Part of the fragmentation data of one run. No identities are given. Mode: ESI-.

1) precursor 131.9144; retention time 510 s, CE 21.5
abundant: 115.9193. low abundance: 99.9243,100.9322.

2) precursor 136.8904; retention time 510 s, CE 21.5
abundant: 136.8904. less abundant: 69.9622. low abundance: 60.9270,69.9665,93.0331,93.0439.

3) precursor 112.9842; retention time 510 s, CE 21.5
abundant: 68.9942. low abundance: 112.9841.

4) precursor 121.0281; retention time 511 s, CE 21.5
abundant: 121.0281. low abundance: 52.9852,55.9259,80.0036,94.0283.

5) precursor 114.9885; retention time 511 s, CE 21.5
abundant: 99.9242. less abundant: 68.9942,97.9298.

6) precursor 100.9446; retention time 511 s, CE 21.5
abundant: 99.9243,100.9321. less abundant: 100.9246,100.9441.

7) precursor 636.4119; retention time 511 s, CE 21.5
abundant: 61.9868. less abundant: 470.6900. low abundance: 73.9961,167.8283,374.0215,394.9807,616.0493.

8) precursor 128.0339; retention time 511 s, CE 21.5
abundant: 71.2219,71.2268,71.2300,100.2733,119.6471,128.0338. less abundant: 54.0290,62.1452,76.4383.

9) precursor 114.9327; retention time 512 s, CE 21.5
abundant: 99.9243,114.9327. less abundant: 68.9941. low abundance: 97.9299.

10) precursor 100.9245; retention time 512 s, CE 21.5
abundant: 99.9243,100.9245,100.9321. less abundant: 100.9441. low abundance: 100.9029.

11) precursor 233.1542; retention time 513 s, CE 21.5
abundant: 233.1543. low abundance: 67.9159,83.0486,167.9520,188.9407,201.7888,201.8802.

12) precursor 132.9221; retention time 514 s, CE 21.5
abundant: 115.9193. less abundant: 132.9221. low abundance: 100.9321,116.9195.

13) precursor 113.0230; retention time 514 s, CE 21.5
abundant: 68.9942.

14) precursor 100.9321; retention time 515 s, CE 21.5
abundant: 99.9243,100.9245,100.9321. less abundant: 100.9441. low abundance: 100.9012,100.9665.

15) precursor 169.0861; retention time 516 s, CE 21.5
abundant: 125.0957,169.0858. low abundance: 79.9974,125.0587,136.8576.

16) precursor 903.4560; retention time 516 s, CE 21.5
abundant: 115.9193,158.9743. less abundant: 100.9321. low abundance: 99.9245,563.2362.

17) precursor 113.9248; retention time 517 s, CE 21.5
abundant: 113.9249. less abundant: 68.9942,69.9976,97.9299. low abundance: 73.0683.

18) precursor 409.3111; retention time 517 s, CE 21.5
abundant: 409.3109. low abundance: 409.4224.

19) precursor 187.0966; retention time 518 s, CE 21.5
abundant: 125.0957,142.8969,143.8978,158.8920,159.8926,187.0966. less abundant: 71.0650. low abundance: 97.9292,98.9376,99.9243,107.0326,113.9250,115.9194,116.9268,126.0996.

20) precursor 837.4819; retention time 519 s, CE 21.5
abundant: 837.4838. low abundance: 91.9171,93.0505,93.0565,693.3912,819.4111.

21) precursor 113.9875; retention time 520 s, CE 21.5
abundant: 68.9942,69.9976,97.9299. less abundant: 71.0825,113.9879.

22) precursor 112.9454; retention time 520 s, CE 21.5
abundant: 68.9942.

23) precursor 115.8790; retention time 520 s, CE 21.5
abundant: 99.9243. low abundance: 115.8771.

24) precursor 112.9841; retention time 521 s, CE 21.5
abundant: 68.9942. low abundance: 112.9842.

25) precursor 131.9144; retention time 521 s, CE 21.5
abundant: 115.9193. low abundance: 99.9243,100.9321.

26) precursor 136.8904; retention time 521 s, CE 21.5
abundant: 136.8904. less abundant: 69.9651. low abundance: 69.9608,93.0330,93.0442.

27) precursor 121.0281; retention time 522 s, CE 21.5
abundant: 121.0280. less abundant: 71.2244. low abundance: 59.7573,64.8421,71.2285,73.3466,84.3195,87.2889,115.0686,115.5812.

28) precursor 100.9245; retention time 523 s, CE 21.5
abundant: 100.9245. low abundance: 70.9203,70.9246.

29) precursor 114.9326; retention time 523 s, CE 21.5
abundant: 99.9242,114.9326. less abundant: 68.9941. low abundance: 97.9300.

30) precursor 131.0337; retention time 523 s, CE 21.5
abundant: 99.9244,113.9248. less abundant: 87.0434. low abundance: 85.0642,91.0779,98.9379.

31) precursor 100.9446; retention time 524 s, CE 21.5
abundant: 99.9243,100.9245,100.9321. low abundance: 100.9670.

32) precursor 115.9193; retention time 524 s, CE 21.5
abundant: 115.9193. low abundance: 70.3198,99.9243.

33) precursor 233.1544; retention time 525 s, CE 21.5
abundant: 233.1542. low abundance: 66.9445,83.0489,90.8984,188.9418,200.9004.

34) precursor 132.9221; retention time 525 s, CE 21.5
abundant: 115.9193. less abundant: 132.9221. low abundance: 70.0412,100.9320,116.9194.

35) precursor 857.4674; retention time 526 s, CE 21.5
abundant: 112.9841. less abundant: 68.9941.

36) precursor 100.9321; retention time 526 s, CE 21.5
abundant: 99.9243,100.9245,100.9321. low abundance: 100.9011,100.9666.

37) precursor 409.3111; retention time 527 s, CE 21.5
abundant: 409.3109. low abundance: 70.9429.

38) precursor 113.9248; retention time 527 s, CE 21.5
abundant: 68.9942,113.9248. less abundant: 69.9976. low abundance: 71.9073,88.9483,97.9298.

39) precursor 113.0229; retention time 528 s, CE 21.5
abundant: 68.9942.

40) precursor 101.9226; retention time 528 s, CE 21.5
abundant: 99.9242,101.9226.

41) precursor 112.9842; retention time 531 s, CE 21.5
abundant: 68.9942. low abundance: 112.9842.

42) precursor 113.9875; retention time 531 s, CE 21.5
abundant: 68.9942,69.9976. less abundant: 97.9298,113.9875. low abundance: 59.9178.

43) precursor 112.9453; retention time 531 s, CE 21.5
abundant: 68.9942.

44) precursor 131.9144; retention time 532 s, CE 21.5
abundant: 115.9193. less abundant: 99.9242. low abundance: 70.2939,100.9322.

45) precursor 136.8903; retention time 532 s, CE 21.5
abundant: 136.8904. low abundance: 52.0263,93.0331,93.0445.

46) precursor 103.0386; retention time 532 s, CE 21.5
abundant: 57.0330,59.0487,99.9241,100.9244,103.0388.

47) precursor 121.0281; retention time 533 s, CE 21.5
abundant: 121.0281. low abundance: 52.9379,93.0535,100.9639.

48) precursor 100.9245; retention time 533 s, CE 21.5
abundant: 99.9243,100.9245,100.9321. low abundance: 100.8987,100.9621.

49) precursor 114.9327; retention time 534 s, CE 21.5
abundant: 99.9242,114.9327. less abundant: 68.9942. low abundance: 97.9299.

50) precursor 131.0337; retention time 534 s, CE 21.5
abundant: 99.9242,113.9249. less abundant: 85.0644,87.0438,131.0336. low abundance: 54.0797.

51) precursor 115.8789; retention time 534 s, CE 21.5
abundant: 99.9242. less abundant: 70.9173. low abundance: 115.8810.

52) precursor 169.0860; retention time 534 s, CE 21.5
abundant: 125.0958,169.0860. low abundance: 136.8626.

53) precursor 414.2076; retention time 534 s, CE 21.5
abundant: 69.0210. less abundant: 99.9240,115.9194,144.9224. low abundance: 100.9323,116.9270,152.8802,164.9129,370.2173.

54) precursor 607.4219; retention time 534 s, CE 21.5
abundant: 55.1980,71.2254,71.2296,71.2328,73.3606,111.7958,125.7842,128.1892,134.1028,143.3012,154.7926,161.5016,302.4749,356.3232.

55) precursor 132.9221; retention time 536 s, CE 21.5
abundant: 115.9193. less abundant: 132.9221. low abundance: 70.0396,100.9321,116.9196.

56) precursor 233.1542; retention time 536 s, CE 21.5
abundant: 233.1542. low abundance: 60.0690,83.0487,101.9232,107.1394,136.8606,200.9013,200.9384.

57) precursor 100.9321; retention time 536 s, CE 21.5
abundant: 99.9243,100.9245,100.9321. low abundance: 100.9024,100.9649.

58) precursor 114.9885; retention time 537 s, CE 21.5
abundant: 99.9243. less abundant: 68.9942. low abundance: 97.9299.

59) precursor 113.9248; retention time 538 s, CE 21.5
abundant: 68.9942,69.9975,113.9248. less abundant: 97.9297. low abundance: 66.9310.

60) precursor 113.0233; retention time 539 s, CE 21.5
abundant: 68.9942.

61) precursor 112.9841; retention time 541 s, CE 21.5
abundant: 68.9942. less abundant: 112.9841.

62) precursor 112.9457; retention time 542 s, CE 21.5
abundant: 68.9942.

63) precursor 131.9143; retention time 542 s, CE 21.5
abundant: 115.9193. less abundant: 99.9243. low abundance: 100.9322.

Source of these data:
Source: Solanum lycopersicum
Acquired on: Thermo Q Exactive Plus Orbitrap
Sample: material: roots; strain: Moneymaker; extract: isopropanol/chloroform/methanol lipid extraction; method: C30 reversed phase, negative mode; treatment: control (no waterlogging); chromatography: Reversed phase; Thermo Accucore C30 (150 x 2.1mm,2.6um)
Dataset: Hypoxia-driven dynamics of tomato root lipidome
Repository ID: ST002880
